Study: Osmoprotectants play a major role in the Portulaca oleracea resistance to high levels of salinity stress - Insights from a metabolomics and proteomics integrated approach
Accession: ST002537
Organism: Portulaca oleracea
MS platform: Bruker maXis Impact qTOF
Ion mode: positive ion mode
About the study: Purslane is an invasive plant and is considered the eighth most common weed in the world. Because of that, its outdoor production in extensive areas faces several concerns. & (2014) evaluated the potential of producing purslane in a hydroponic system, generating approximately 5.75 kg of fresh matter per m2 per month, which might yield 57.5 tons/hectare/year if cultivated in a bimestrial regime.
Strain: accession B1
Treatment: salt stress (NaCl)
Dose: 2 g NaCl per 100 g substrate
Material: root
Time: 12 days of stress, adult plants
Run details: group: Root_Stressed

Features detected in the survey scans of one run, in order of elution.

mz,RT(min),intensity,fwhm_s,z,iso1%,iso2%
1013.227,15.01,8.7e2,10,-,-,-
855.953,15.01,8.2e2,7,-,-,-
438.379,15.01,7.8e2,5,-,-,-
526.431,15.01,7.4e2,6,-,-,-
479.239,15.02,8.0e2,7,-,-,-
778.567,15.03,9.6e2,5,-,-,-
693.493,15.03,7.5e2,8,-,-,-
361.028,15.04,1.0e3,37,-,-,-
868.124,15.04,9.6e2,6,-,-,-
983.702,15.05,9.9e2,27,-,-,-
866.673,15.05,8.9e2,9,-,-,-
507.514,15.05,7.3e2,6,-,-,-
393.297,15.06,1.3e3,16,-,-,-
925.662,15.06,1.0e3,13,-,-,-
290.184,15.06,1.0e3,6,-,-,-
377.327,15.06,9.2e2,9,-,-,-
835.940,15.06,7.2e2,3,-,-,-
300.931,15.07,9.8e2,5,-,-,-
623.030,15.07,9.7e2,9,-,-,-
718.584,15.07,8.9e2,9,-,-,-
816.593,15.07,7.7e2,6,-,-,-
308.195,15.07,7.3e2,6,-,-,-
299.258,15.08,8.6e2,9,-,-,-
461.363,15.09,9.8e2,17,-,-,-
874.969,15.09,9.5e2,26,-,-,-
954.685,15.09,9.2e2,7,-,-,-
984.203,15.09,8.4e2,8,-,-,-
797.916,15.09,7.8e2,6,-,-,-
473.829,15.09,7.5e2,8,-,-,-
300.894,15.10,9.5e2,5,-,-,-
906.847,15.12,1.0e3,7,-,-,-
664.463,15.13,1.1e3,28,-,-,-
470.333,15.13,1.1e3,24,-,-,-
662.148,15.13,9.4e2,4,-,-,-
855.955,15.13,8.9e2,13,-,-,-
758.221,15.14,9.4e2,15,-,-,-
406.330,15.14,8.3e2,4,-,-,-
433.331,15.14,8.3e2,3,-,-,-
1042.245,15.15,9.9e2,6,-,-,-
827.653,15.15,7.7e2,9,-,-,-
719.854,15.15,7.1e2,6,-,-,-
306.894,15.16,9.9e2,30,-,-,-
815.650,15.16,7.1e2,2,-,-,-
378.900,15.17,1.1e3,6,-,-,-
701.175,15.17,7.3e2,3,-,-,-
809.580,15.18,8.8e2,15,-,-,-
839.098,15.18,8.5e2,3,-,-,-
486.307,15.18,7.5e2,7,-,-,-
693.995,15.18,9.4e2,4,-,-,-
752.040,15.18,8.8e2,10,-,-,-
720.525,15.18,7.9e2,3,-,-,-
739.871,15.21,9.5e2,8,-,-,-
797.246,15.21,8.6e2,4,3,101,-
835.938,15.21,7.6e2,8,3,141,-
430.913,15.22,1.0e3,12,-,-,-
693.493,15.22,1.0e3,4,-,-,-
308.192,15.23,7.4e2,2,-,-,-
453.784,15.23,1.2e3,5,-,-,-
1521.973,15.23,9.2e2,4,-,-,-
1042.750,15.23,8.2e2,4,-,-,-
926.163,15.23,7.9e2,11,-,-,-
933.011,15.24,8.6e2,10,-,-,-
955.186,15.24,8.3e2,15,-,-,-
681.493,15.25,1.1e3,22,-,-,-
810.080,15.25,9.7e2,25,-,-,-
739.537,15.26,9.4e2,80,-,-,-
491.840,15.26,8.0e2,6,-,-,-
662.149,15.27,1.2e3,7,-,-,-
683.654,15.27,7.6e2,6,-,-,-
705.583,15.27,1.1e3,15,-,-,-
424.896,15.27,1.0e3,12,-,-,-
719.855,15.28,7.8e2,3,-,-,-
473.829,15.29,7.8e2,4,-,-,-
839.603,15.29,7.5e2,3,-,-,-
707.654,15.29,7.4e2,7,-,-,-
706.650,15.30,9.3e2,12,-,-,-
654.332,15.30,7.4e2,4,-,-,-
549.560,15.30,7.3e2,8,-,-,-
393.297,15.31,1.3e3,11,-,-,-
368.881,15.32,7.2e2,6,-,-,-
896.642,15.32,1.0e3,32,-,-,-
768.708,15.32,9.6e2,27,-,-,-
797.914,15.32,8.9e2,3,-,-,-
526.433,15.32,8.8e2,7,-,-,-
722.516,15.33,1.1e3,7,-,-,-
839.100,15.35,9.6e2,22,-,-,-
815.652,15.35,8.6e2,35,-,-,-
1012.727,15.35,7.6e2,8,-,-,-
806.725,15.36,9.1e2,41,-,-,-
954.683,15.36,8.6e2,13,-,-,-
355.011,15.36,7.7e2,7,-,-,-
925.662,15.36,7.4e2,14,-,-,-
468.389,15.37,9.2e2,10,-,-,-
1100.288,15.37,8.7e2,10,-,-,-
638.681,15.38,8.7e2,24,-,-,-
406.330,15.40,7.6e2,4,-,-,-
368.426,15.41,8.2e2,4,-,-,-
959.958,15.41,7.2e2,5,-,-,-
984.209,15.41,7.1e2,3,-,-,-
729.594,15.42,1.3e3,15,1,72,-
780.557,15.42,1.2e3,71,-,-,-
874.968,15.42,1.1e3,3,-,-,-
810.078,15.42,8.0e2,9,-,-,-
1521.968,15.42,7.8e2,5,-,-,-
470.332,15.42,9.4e2,15,-,-,-
353.267,15.43,9.6e2,5,-,-,-
623.034,15.43,7.2e2,6,-,-,-
388.254,15.44,8.6e2,10,-,-,-
832.739,15.45,1.4e3,15,-,-,-
424.897,15.45,9.7e2,8,-,-,-
378.901,15.45,9.3e2,20,-,-,-
719.853,15.46,7.5e2,10,-,-,-
1071.768,15.47,7.2e2,8,-,-,-
681.492,15.47,9.8e2,9,-,-,-
300.895,15.47,8.6e2,3,-,-,-
424.364,15.47,8.1e2,7,-,-,-
913.665,15.48,9.2e2,5,-,-,-
797.913,15.48,7.7e2,4,-,-,-
859.756,15.49,1.2e3,3,-,-,-
853.667,15.49,1.1e3,14,-,-,-
778.232,15.49,9.8e2,38,3,82,-
700.508,15.50,8.0e2,3,-,-,-
468.390,15.50,7.8e2,3,-,-,-
781.058,15.51,8.0e2,18,-,-,-
836.274,15.52,8.6e2,10,-,-,-
739.871,15.52,8.0e2,7,-,-,-
406.329,15.52,1.1e3,3,-,-,-
681.162,15.52,8.7e2,9,-,-,-
360.324,15.52,8.3e2,8,-,-,-
344.228,15.52,7.6e2,4,-,-,-
680.479,15.53,8.1e2,5,-,-,-
833.742,15.54,9.5e2,13,-,-,-
768.706,15.55,7.9e2,7,-,-,-
378.901,15.56,9.3e2,20,-,-,-
955.184,15.57,1.0e3,30,2,66,-
809.577,15.57,9.5e2,14,-,-,-
700.841,15.57,8.3e2,9,-,-,-
1013.226,15.57,7.9e2,15,-,-,-
817.263,15.57,7.8e2,3,-,-,-
897.141,15.58,1.4e3,19,-,-,-
926.162,15.58,9.6e2,9,-,-,-
441.298,15.58,9.4e2,79,-,-,-
549.560,15.58,8.2e2,13,-,-,-
368.425,15.58,7.9e2,7,-,-,-
708.666,15.59,1.2e3,14,-,-,-
470.332,15.59,9.6e2,34,-,-,-
867.617,15.59,9.6e2,3,-,-,-
535.544,15.59,8.0e2,3,-,-,-
729.597,15.59,7.7e2,6,-,-,-
842.672,15.60,9.0e2,21,-,-,-
361.028,15.61,1.4e3,44,-,-,-
816.927,15.61,1.0e3,29,-,-,-
722.514,15.61,9.8e2,23,-,-,-
879.684,15.62,1.0e3,12,-,-,-
430.913,15.62,9.3e2,10,-,-,-
523.864,15.62,7.4e2,14,-,-,-
354.285,15.62,8.8e2,6,-,-,-
1012.721,15.62,7.6e2,3,-,-,-
526.431,15.62,7.3e2,5,-,-,-
795.727,15.64,1.1e3,41,-,-,-
797.911,15.64,7.0e2,4,-,-,-
700.508,15.65,8.8e2,3,-,-,-
486.307,15.67,8.0e2,15,-,-,-
482.405,15.67,1.1e3,39,-,-,-
388.254,15.67,7.5e2,11,-,-,-
449.355,15.67,7.1e2,4,-,-,-
681.491,15.68,1.1e3,9,-,-,-
680.480,15.68,7.2e2,5,-,-,-
925.661,15.69,7.4e2,7,-,-,-
306.894,15.70,1.2e3,60,-,-,-
491.838,15.70,1.1e3,17,-,-,-
778.565,15.70,7.3e2,4,-,-,-
430.244,15.71,1.2e3,84,-,-,-
955.684,15.71,7.7e2,3,-,-,-
983.701,15.72,9.5e2,7,-,-,-
550.629,15.72,7.6e2,6,-,-,-
739.869,15.72,7.5e2,2,-,-,-
752.041,15.73,8.5e2,2,-,-,-
522.598,15.73,8.3e2,29,-,-,-
836.273,15.73,7.2e2,11,-,-,-
825.694,15.74,1.1e3,13,-,-,-
700.844,15.75,1.1e3,4,-,-,-
505.854,15.76,1.1e3,46,-,-,-
479.237,15.76,9.8e2,12,-,-,-
719.858,15.76,9.6e2,12,-,-,-
297.241,15.76,8.9e2,3,-,-,-
843.673,15.76,7.4e2,10,-,-,-
816.925,15.77,9.4e2,8,-,-,-
430.910,15.77,8.4e2,6,-,-,-
1012.724,15.77,7.9e2,4,-,-,-
424.897,15.78,9.3e2,12,-,-,-
874.967,15.78,7.3e2,12,-,-,-
838.598,15.79,1.0e3,63,-,-,-
913.663,15.79,7.0e2,5,-,-,-
797.244,15.80,7.6e2,4,-,-,-
841.667,15.81,1.4e3,30,-,-,-
901.726,15.81,1.1e3,14,1,73,-
433.332,15.82,1.2e3,41,-,-,-
353.267,15.82,9.7e2,9,-,-,-
778.564,15.82,8.0e2,4,-,-,-
308.193,15.82,7.6e2,10,-,-,-
782.723,15.83,1.1e3,66,-,-,-
664.465,15.83,1.1e3,38,-,-,-
550.628,15.83,8.5e2,9,-,-,-
984.204,15.83,7.0e2,5,-,-,-
751.536,15.84,9.8e2,35,-,-,-
482.405,15.84,9.5e2,20,-,-,-
834.754,15.84,7.5e2,3,-,-,-
739.870,15.84,7.2e2,5,-,-,-
300.895,15.86,8.2e2,12,-,-,-
783.726,15.86,8.2e2,18,-,-,-
458.260,15.86,7.7e2,5,-,-,-
720.190,15.86,7.6e2,8,-,-,-
867.620,15.87,9.0e2,25,-,-,-
368.424,15.87,8.9e2,12,-,-,-
954.683,15.87,7.1e2,8,-,-,-
1013.227,15.87,7.6e2,9,-,-,-
852.715,15.88,1.0e3,4,-,-,-
926.163,15.88,9.9e2,30,-,-,-
471.794,15.89,1.4e3,11,-,-,-
758.547,15.89,7.1e2,4,-,-,-
681.494,15.90,1.1e3,13,-,-,-
378.900,15.90,9.3e2,17,-,-,-
344.227,15.90,8.8e2,15,-,-,-
1042.247,15.90,8.6e2,27,-,-,-
535.543,15.90,8.2e2,11,-,-,-
838.598,15.90,7.8e2,8,-,-,-
417.263,15.90,7.4e2,6,-,-,-
1071.268,15.90,7.3e2,9,-,-,-
1012.725,15.91,7.4e2,4,-,-,-
884.771,15.92,1.4e3,13,-,-,-
925.661,15.92,8.9e2,14,-,-,-
809.577,15.92,9.1e2,29,-,-,-
549.562,15.92,7.5e2,3,-,-,-
932.863,15.93,9.5e2,25,-,-,-
654.332,15.94,8.1e2,2,-,-,-
905.699,15.95,8.8e2,11,-,-,-
522.597,15.95,8.8e2,22,-,-,-
913.998,15.95,8.0e2,3,-,-,-
803.651,15.95,7.9e2,11,-,-,-
699.606,15.96,7.4e2,5,-,-,-
809.741,15.97,1.1e3,33,-,-,-
300.929,15.97,8.5e2,3,-,-,-
781.058,15.97,7.4e2,3,-,-,-
739.537,15.97,1.3e3,19,-,-,-
797.578,15.97,9.8e2,14,-,-,-
297.242,15.97,7.7e2,11,-,-,-
535.546,15.97,7.1e2,4,-,-,-
549.406,15.98,1.1e3,99,-,-,-
896.641,15.98,8.7e2,17,-,-,-
368.426,15.98,8.0e2,12,-,-,-
797.744,15.98,7.3e2,4,-,-,-
458.262,15.98,7.2e2,2,-,-,-
777.897,15.99,8.8e2,9,3,105,-
839.100,16.00,8.2e2,7,-,-,-
783.727,16.00,7.1e2,4,-,-,-
461.363,16.02,1.2e3,116,-,-,-
438.379,16.02,8.2e2,9,-,-,-
720.191,16.02,7.8e2,6,-,-,-
829.668,16.03,1.1e3,31,-,-,-
550.629,16.05,8.6e2,4,-,-,-
868.121,16.07,1.0e3,82,-,-,-
1041.742,16.07,7.2e2,4,-,-,-
913.661,16.08,1.0e3,5,-,-,-
571.388,16.08,7.6e2,5,-,-,-
367.113,16.09,1.2e3,95,-,-,-
693.495,16.09,8.0e2,11,-,-,-
505.853,16.10,7.8e2,16,-,-,-
1071.262,16.10,7.4e2,3,-,-,-
897.710,16.10,7.4e2,9,-,-,-
789.582,16.11,1.2e3,13,-,-,-
901.647,16.11,1.2e3,12,-,-,-
1013.226,16.11,9.5e2,20,-,-,-
758.550,16.11,9.2e2,9,-,-,-
371.101,16.11,7.5e2,6,-,-,-
816.926,16.12,1.0e3,29,-,-,-
700.842,16.12,1.0e3,34,-,-,-
683.655,16.13,9.8e2,10,-,-,-
902.651,16.14,9.3e2,11,-,-,-
361.027,16.14,8.9e2,12,-,-,-
344.227,16.15,1.0e3,9,-,-,-
378.899,16.15,9.7e2,5,-,-,-
355.010,16.15,7.2e2,5,-,-,-
874.966,16.16,1.2e3,14,-,-,-
885.672,16.16,1.1e3,12,1,81,-
984.205,16.16,8.2e2,16,-,-,-
300.895,16.17,1.1e3,18,-,-,-
468.390,16.17,8.8e2,9,-,-,-
453.785,16.17,1.1e3,4,-,-,-
867.619,16.18,9.8e2,27,-,-,-
954.682,16.18,9.7e2,23,-,-,-
897.141,16.19,1.1e3,8,-,-,-
458.260,16.19,8.3e2,6,-,-,-
479.239,16.19,8.2e2,6,-,-,-
417.265,16.19,7.2e2,3,-,-,-
751.536,16.20,9.7e2,27,-,-,-
983.702,16.20,7.6e2,5,-,-,-
703.578,16.21,1.4e3,11,-,-,-
368.425,16.21,9.9e2,5,-,-,-
1129.309,16.22,9.4e2,2,-,-,-
687.605,16.22,8.8e2,10,-,-,-
797.580,16.22,8.4e2,8,-,-,-
297.242,16.22,7.8e2,5,-,-,-
894.314,16.22,7.8e2,8,-,-,-
720.190,16.22,7.2e2,8,-,-,-
329.005,16.22,1.2e3,75,-,-,-
856.686,16.22,1.1e3,15,-,-,-
829.667,16.22,1.1e3,27,-,-,-
563.575,16.22,1.0e3,40,-,-,-
778.232,16.22,9.1e2,5,-,-,-
855.622,16.22,8.0e2,18,-,-,-
715.580,16.22,7.9e2,12,-,-,-
836.273,16.22,7.2e2,7,-,-,-
491.837,16.23,9.7e2,19,-,-,-
664.465,16.23,8.8e2,3,-,-,-
406.328,16.23,8.3e2,10,-,-,-
704.581,16.23,8.2e2,5,-,-,-
680.482,16.25,9.3e2,10,-,-,-
839.709,16.26,1.0e3,17,-,-,-
758.884,16.27,1.1e3,49,-,-,-
522.596,16.27,7.6e2,8,-,-,-
479.239,16.27,7.4e2,5,-,-,-
470.331,16.28,7.5e2,8,-,-,-
339.345,16.30,1.3e3,101,-,-,-
836.760,16.30,9.7e2,11,-,-,-
550.625,16.30,8.2e2,3,-,-,-
821.742,16.30,8.2e2,5,-,-,-
955.183,16.31,1.1e3,19,-,-,-
642.799,16.32,7.8e2,3,-,-,-
360.324,16.32,7.2e2,3,-,-,-
874.968,16.32,7.4e2,14,-,-,-
361.027,16.33,1.0e3,11,-,-,-
778.233,16.33,1.0e3,9,-,-,-
537.561,16.33,7.1e2,7,-,-,-
809.577,16.34,1.1e3,15,2,69,-
758.220,16.35,7.1e2,3,-,-,-
752.036,16.36,7.5e2,3,-,-,-
388.255,16.36,7.2e2,5,-,-,-
662.148,16.37,8.6e2,12,-,-,-
817.666,16.37,1.1e3,40,-,-,-
836.277,16.37,1.0e3,5,-,-,-
700.508,16.37,9.0e2,16,-,-,-
739.538,16.37,8.8e2,5,-,-,-
378.900,16.38,9.6e2,8,-,-,-
623.031,16.38,8.4e2,5,-,-,-
882.700,16.38,7.4e2,2,-,-,-
838.597,16.39,9.9e2,19,-,-,-
623.456,16.39,9.8e2,4,-,-,-
855.621,16.41,1.2e3,7,-,-,-
816.924,16.41,9.4e2,8,-,-,-
297.242,16.41,9.1e2,5,-,-,-
344.227,16.41,8.6e2,8,-,-,-
801.694,16.44,9.2e2,15,-,-,-
777.896,16.44,7.9e2,8,-,-,-
894.314,16.44,7.5e2,8,-,-,-
758.885,16.45,1.0e3,6,-,-,-
430.912,16.45,1.0e3,26,-,-,-
984.206,16.45,7.5e2,15,-,-,-
839.099,16.46,1.1e3,28,-,-,-
797.913,16.46,1.1e3,29,-,-,-
1013.224,16.46,7.4e2,15,-,-,-
818.670,16.47,9.2e2,24,-,-,-
367.114,16.47,9.1e2,12,-,-,-
897.141,16.47,8.1e2,13,-,-,-
827.709,16.48,1.2e3,26,1,47,-
623.453,16.48,7.5e2,4,-,-,-
410.386,16.50,9.9e2,10,-,-,-
926.163,16.50,8.6e2,15,-,-,-
290.183,16.50,8.2e2,3,-,-,-
780.556,16.51,1.0e3,17,-,-,-
491.838,16.51,9.6e2,15,-,-,-
470.332,16.51,8.3e2,13,-,-,-
438.379,16.51,7.8e2,6,-,-,-
1071.268,16.51,7.7e2,4,-,-,-
921.719,16.52,1.4e3,15,-,-,-
436.278,16.52,1.3e3,68,-,-,-
778.231,16.52,9.7e2,6,-,-,-
723.017,16.54,1.1e3,11,-,-,-
308.194,16.54,8.6e2,7,-,-,-
984.707,16.54,7.7e2,8,-,-,-
473.828,16.55,8.7e2,9,-,-,-
716.638,16.56,8.2e2,17,-,-,-
983.704,16.56,7.2e2,5,-,-,-
732.614,16.57,1.3e3,13,-,-,-
482.405,16.57,9.6e2,11,-,-,-
926.162,16.57,8.1e2,3,-,-,-
654.332,16.57,7.6e2,11,-,-,-
861.773,16.57,1.1e3,22,-,-,-
797.581,16.57,9.6e2,7,-,-,-
781.057,16.57,7.9e2,14,-,-,-
715.636,16.58,1.3e3,20,-,-,-
522.597,16.58,8.9e2,28,-,-,-
297.243,16.58,7.1e2,7,-,-,-
874.968,16.59,9.7e2,5,-,-,-
816.923,16.60,9.5e2,2,-,-,-
606.618,16.60,8.7e2,12,-,-,-
924.801,16.60,8.2e2,11,-,-,-
752.038,16.62,8.4e2,4,-,-,-
794.722,16.62,8.1e2,17,-,-,-
306.894,16.63,1.0e3,9,-,-,-
